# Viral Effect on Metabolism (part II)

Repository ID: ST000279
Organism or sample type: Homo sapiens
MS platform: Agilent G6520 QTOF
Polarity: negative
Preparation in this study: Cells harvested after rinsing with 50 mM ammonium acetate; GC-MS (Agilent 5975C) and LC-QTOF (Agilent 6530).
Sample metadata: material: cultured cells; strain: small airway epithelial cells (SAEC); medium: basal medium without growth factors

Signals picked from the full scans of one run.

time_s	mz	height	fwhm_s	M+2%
775	390.253	3.4e3	73	-
775	513.289	1.7e3	33	-
775	174.955	1.3e3	24	-
776	275.104	1.5e3	107	-
776	263.043	1.5e3	16	-
776	460.304	1.4e3	6	-
776	474.267	1.2e3	7	-
777	417.269	1.8e3	116	-
777	391.249	1.6e3	20	-
777	262.074	1.3e3	34	-
777	258.921	1.2e3	65	-
777	446.259	1.1e3	15	-
777	381.184	1.0e3	24	-
779	476.329	2.2e3	34	-
779	418.257	1.3e3	12	-
779	609.357	1.3e3	15	-
779	365.235	1.3e3	14	-
779	196.995	1.3e3	17	-
780	334.143	1.3e3	29	-
780	154.058	1.2e3	8	-
780	365.108	1.1e3	31	-
780	511.287	1.1e3	8	-
780	501.270	1.1e3	19	-
781	463.285	1.9e3	14	-
781	169.986	1.8e3	8	-
781	280.986	1.4e3	11	-
781	194.004	1.4e3	9	-
781	351.095	1.2e3	31	-
781	418.249	1.2e3	15	-
781	259.976	1.1e3	6	-
782	304.169	1.7e3	65	-
782	490.286	1.2e3	17	-
784	329.959	2.0e3	18	-
784	395.929	1.5e3	5	-
784	305.940	1.5e3	19	-
784	230.986	1.4e3	13	-
785	313.983	1.4e3	19	-
785	323.047	1.2e3	7	-
786	415.009	1.6e3	14	-
786	480.979	1.4e3	15	-
786	430.981	1.2e3	12	-
787	582.007	1.8e3	10	-
787	399.037	1.6e3	15	-
787	620.334	1.3e3	18	-
787	330.978	1.1e3	15	-
788	281.248	2.7e3	4	-
788	250.030	2.6e3	16	-
788	253.216	2.3e3	6	-
788	311.170	1.7e3	5	-
788	807.989	1.2e3	23	-
788	691.974	1.2e3	36	-
789	560.024	3.1e3	9	-
789	506.093	2.5e3	9	-
789	204.005	2.0e3	14	-
789	735.069	1.9e3	9	-
789	751.043	1.5e3	9	-
789	266.004	1.5e3	10	-
789	538.045	1.4e3	9	-
789	713.084	1.3e3	9	-
790	369.009	3.4e3	11	-
790	550.061	2.6e3	11	-
790	538.039	1.8e3	9	-
790	377.019	1.5e3	10	-
790	719.094	1.1e3	8	-
791	853.116	3.0e3	11	-
791	566.034	2.9e3	12	-
791	228.047	2.0e3	13	-
791	847.108	2.0e3	10	-
791	376.021	1.8e3	11	-
791	380.098	1.3e3	13	-
792	869.092	2.1e3	9	-
792	225.989	1.6e3	11	-
793	167.021	2.6e3	11	-
793	430.985	1.1e3	6	-
794	222.035	1.5e3	15	-
794	605.998	1.2e3	102	-
795	225.992	1.3e3	9	-
796	684.082	2.1e3	12	-
796	578.008	1.9e3	16	-
797	395.930	1.3e3	7	-
798	271.085	1.1e3	13	-
799	471.265	1.9e3	28	-
799	160.061	1.7e3	12	-
799	513.287	1.5e3	65	-
800	391.250	1.1e3	8	-
802	156.948	1.2e3	12	-
802	164.977	1.1e3	12	-
802	502.257	1.1e3	7	-
802	462.281	1.1e3	25	-
802	381.182	1.1e3	19	-
803	194.942	1.5e3	10	-
803	474.274	1.4e3	16	-
803	345.089	1.4e3	24	-
803	490.293	1.2e3	15	-
803	621.354	1.1e3	37	-
804	517.286	1.8e3	64	-
804	277.055	1.2e3	13	-
805	448.268	2.1e3	104	-
805	450.312	1.6e3	27	-
805	460.306	1.5e3	19	-
